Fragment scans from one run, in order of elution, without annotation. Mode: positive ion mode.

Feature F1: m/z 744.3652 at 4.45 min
m/z (Th)  Rel. Int.
120.080  170
129.102  344
141.102  144
173.128  130
186.123  168
199.180  128
228.138  157
247.111  577
260.086  323
283.175  999
286.103  152
331.124  237
356.152  124
384.153  157
402.162  384
515.240  153
529.278  517
530.278  231

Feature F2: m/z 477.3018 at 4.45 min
m/z (Th)  Rel. Int.
110.072  250
120.080  619
129.102  352
136.076  206
155.082  308
159.091  469
170.058  190
187.145  375
199.180  564
200.138  170
209.091  250
215.140  210
218.148  197
227.175  319
284.122  605
299.055  999
300.056  203
397.210  212

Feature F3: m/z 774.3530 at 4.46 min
m/z (Th)  Rel. Int.
129.102  438
136.074  380
158.046  362
159.093  461
185.130  342
203.064  563
213.087  409
215.138  592
227.102  523
229.115  351
229.154  490
231.061  416
326.139  344
388.096  999
501.182  602
502.189  411
661.334  373
768.390  422

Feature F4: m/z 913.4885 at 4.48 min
m/z (Th)  Rel. Int.
143.080  114
202.126  105
281.123  102
293.182  138
327.130  347
410.240  112
412.218  114
440.211  169
441.223  105
494.292  106
495.296  114
529.260  999
530.260  387
628.325  117
803.441  255
804.432  116
911.935  104
913.481  189

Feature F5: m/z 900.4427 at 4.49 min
m/z (Th)  Rel. Int.
183.148  171
199.108  149
203.103  138
217.119  143
229.154  999
230.154  274
239.116  158
242.114  347
251.120  187
260.122  321
318.165  411
345.213  270
346.214  144
350.151  137
373.208  380
419.170  197
472.280  194
900.453  199

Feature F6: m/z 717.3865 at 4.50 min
m/z (Th)  Rel. Int.
101.071  211
120.080  242
129.101  185
136.075  299
143.118  282
169.134  313
171.112  355
185.126  161
197.127  140
201.123  159
272.160  999
273.163  191
299.171  818
300.171  242
344.145  277
419.228  391
446.242  217
486.217  222

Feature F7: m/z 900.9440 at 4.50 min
m/z (Th)  Rel. Int.
171.112  94
175.105  112
185.092  166
187.107  94
203.104  116
215.138  132
229.154  999
230.154  133
242.112  312
260.123  315
318.164  350
345.211  250
350.149  108
373.206  303
454.264  104
465.229  119
472.270  133
900.952  113

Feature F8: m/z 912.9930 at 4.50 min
m/z (Th)  Rel. Int.
155.080  108
278.144  111
281.127  134
327.130  299
328.130  107
412.219  189
413.216  86
440.210  105
466.299  88
494.295  138
529.260  999
530.261  365
575.268  82
628.328  166
675.381  87
803.434  161
911.441  112
913.002  156

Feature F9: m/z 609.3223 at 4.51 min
m/z (Th)  Rel. Int.
110.071  667
120.081  770
129.102  938
136.074  496
157.136  363
159.091  288
172.114  272
175.117  415
177.054  579
185.164  379
187.109  328
201.122  265
212.103  517
217.118  999
229.154  403
244.163  357
285.151  274
327.130  485

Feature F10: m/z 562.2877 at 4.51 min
m/z (Th)  Rel. Int.
120.081  999
129.103  379
141.103  614
143.116  206
169.096  601
173.128  264
183.148  353
201.122  304
217.132  378
229.155  296
235.110  253
245.124  292
263.103  291
360.152  351
394.197  207
431.190  234
491.248  316
562.285  324

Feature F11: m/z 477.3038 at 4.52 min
m/z (Th)  Rel. Int.
110.071  249
120.080  239
129.102  271
130.086  163
147.113  158
155.082  390
187.144  251
199.179  999
215.137  201
218.150  190
227.114  218
227.174  374
256.129  173
284.124  918
299.053  209
369.214  182
397.207  286
468.247  175

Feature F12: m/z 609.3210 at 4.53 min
m/z (Th)  Rel. Int.
110.071  844
120.080  759
129.103  760
130.083  400
136.075  999
141.101  440
159.088  341
169.096  369
173.127  341
177.054  410
201.121  569
212.101  496
217.117  453
227.103  414
229.154  347
244.166  477
327.131  486
412.220  324

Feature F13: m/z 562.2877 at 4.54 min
m/z (Th)  Rel. Int.
110.071  379
120.080  999
129.102  508
136.075  297
141.102  503
157.096  349
169.096  491
173.091  282
185.090  471
197.126  322
201.122  523
215.135  315
217.132  430
243.139  387
263.100  284
285.135  268
360.157  340
562.291  404

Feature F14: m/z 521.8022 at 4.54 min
m/z (Th)  Rel. Int.
110.069  100
120.080  411
129.101  169
143.117  115
159.090  82
166.086  176
185.091  93
199.180  300
215.138  155
227.175  191
231.111  114
233.164  79
243.132  187
271.059  999
272.061  509
277.118  367
298.176  87
363.218  82

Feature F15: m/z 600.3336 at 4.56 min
m/z (Th)  Rel. Int.
110.071  405
120.079  567
129.102  775
143.117  384
157.132  999
159.076  439
171.114  384
175.115  519
185.128  425
187.070  603
187.143  469
227.102  432
229.155  712
242.150  701
244.093  574
327.129  434
342.125  472
345.136  517

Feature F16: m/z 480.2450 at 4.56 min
m/z (Th)  Rel. Int.
110.071  871
129.102  687
136.076  442
155.083  413
173.129  437
183.146  344
187.143  999
188.144  490
197.130  401
199.180  850
201.100  342
201.120  386
215.138  457
227.111  598
227.172  401
284.123  522
285.125  517
397.207  433

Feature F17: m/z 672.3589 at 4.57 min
m/z (Th)  Rel. Int.
110.071  376
129.102  999
159.088  293
185.165  386
187.073  321
187.142  320
199.107  401
201.124  292
211.138  453
212.098  321
213.155  386
227.102  499
227.170  324
229.152  350
244.087  291
283.172  370
343.192  303
357.181  317

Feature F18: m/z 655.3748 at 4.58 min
m/z (Th)  Rel. Int.
120.081  306
129.101  288
130.050  342
136.076  345
147.076  745
183.109  265
184.108  268
201.122  486
212.103  999
215.136  310
260.160  306
280.163  247
296.197  670
297.155  258
312.154  258
325.187  450
385.244  252
471.254  615

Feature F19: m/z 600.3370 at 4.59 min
m/z (Th)  Rel. Int.
110.071  336
129.101  405
136.074  317
157.134  773
159.077  886
175.118  507
185.126  735
187.071  764
200.136  336
215.139  371
227.104  305
242.149  727
243.145  331
244.091  520
327.125  570
342.128  999
345.137  290
455.214  389

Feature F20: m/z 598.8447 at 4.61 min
m/z (Th)  Rel. Int.
110.072  457
120.081  423
129.101  613
136.074  287
143.116  343
157.132  852
159.077  627
175.116  332
185.129  663
187.072  377
201.120  318
215.138  311
229.152  460
242.148  999
243.153  340
327.128  406
342.129  657
455.211  528

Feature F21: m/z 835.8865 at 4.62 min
m/z (Th)  Rel. Int.
120.082  999
121.082  390
129.102  587
207.109  331
235.108  399
243.132  390
244.106  362
285.149  390
320.119  492
332.122  331
332.188  538
407.154  615
428.211  351
454.231  366
520.254  939
521.258  602
522.182  437
833.440  355

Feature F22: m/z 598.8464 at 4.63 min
m/z (Th)  Rel. Int.
110.071  500
129.101  459
130.085  231
143.118  270
157.132  999
175.118  406
183.147  238
185.127  498
199.177  253
201.123  453
215.138  260
228.131  279
242.147  869
244.092  285
327.125  234
342.128  646
427.212  240
455.210  391

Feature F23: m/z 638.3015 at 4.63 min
m/z (Th)  Rel. Int.
120.080  999
129.102  605
155.082  176
159.091  499
160.094  166
183.152  166
185.164  178
186.125  162
197.129  164
201.123  189
207.066  212
207.111  158
212.105  161
215.138  160
227.101  164
229.118  179
240.133  190
263.102  155

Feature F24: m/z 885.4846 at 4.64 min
m/z (Th)  Rel. Int.
171.111  201
181.096  126
201.121  169
215.138  123
231.166  146
232.169  150
270.179  149
271.058  182
298.175  226
328.184  175
429.270  999
430.269  260
457.229  197
458.222  193
736.397  192
754.391  346
883.417  141
885.486  479

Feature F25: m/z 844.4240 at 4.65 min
m/z (Th)  Rel. Int.
120.084  310
129.102  248
131.079  220
155.081  296
185.164  258
213.161  264
214.155  201
217.116  203
244.128  999
245.128  359
245.183  262
254.145  191
286.134  223
539.761  228
568.284  215
682.870  195
712.831  225
844.426  227

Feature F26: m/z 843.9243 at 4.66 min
m/z (Th)  Rel. Int.
155.082  304
201.121  235
214.153  300
244.130  999
245.187  455
254.148  267
286.143  300
287.134  313
357.176  241
371.203  313
385.237  294
550.268  233
568.276  244
642.793  234
712.833  234
764.878  275
779.383  235
843.919  282

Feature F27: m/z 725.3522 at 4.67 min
m/z (Th)  Rel. Int.
120.081  137
129.102  206
136.075  217
173.132  115
183.147  92
195.083  114
211.144  86
213.085  450
217.083  106
229.121  119
245.083  105
277.156  87
284.123  999
285.125  134
369.211  149
397.207  263
560.273  103
725.355  112

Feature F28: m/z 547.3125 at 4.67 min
m/z (Th)  Rel. Int.
102.053  455
110.072  457
120.082  735
129.102  979
147.114  439
159.113  580
169.097  831
173.128  710
175.118  504
183.110  459
187.107  585
197.130  520
201.124  999
215.138  569
217.133  434
229.120  462
240.132  508
298.138  452

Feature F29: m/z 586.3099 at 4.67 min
m/z (Th)  Rel. Int.
110.072  346
120.080  893
129.102  547
136.077  256
145.099  308
155.084  380
173.091  296
173.127  327
185.162  999
187.143  370
191.116  257
201.124  343
213.159  334
215.139  375
217.135  248
233.147  288
245.127  278
251.113  247

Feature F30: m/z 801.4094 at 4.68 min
m/z (Th)  Rel. Int.
120.082  284
129.101  512
136.074  458
143.118  416
144.119  316
171.112  999
185.165  295
197.125  268
201.122  326
228.138  286
229.119  323
284.196  944
298.171  345
316.148  425
328.187  295
331.116  284
344.141  281
498.281  694

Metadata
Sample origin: Mus musculus
MS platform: maXis
Preparation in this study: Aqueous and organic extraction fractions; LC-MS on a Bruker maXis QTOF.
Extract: aqueous
Project: Mouse dataset
Keywords: Mouse
MassIVE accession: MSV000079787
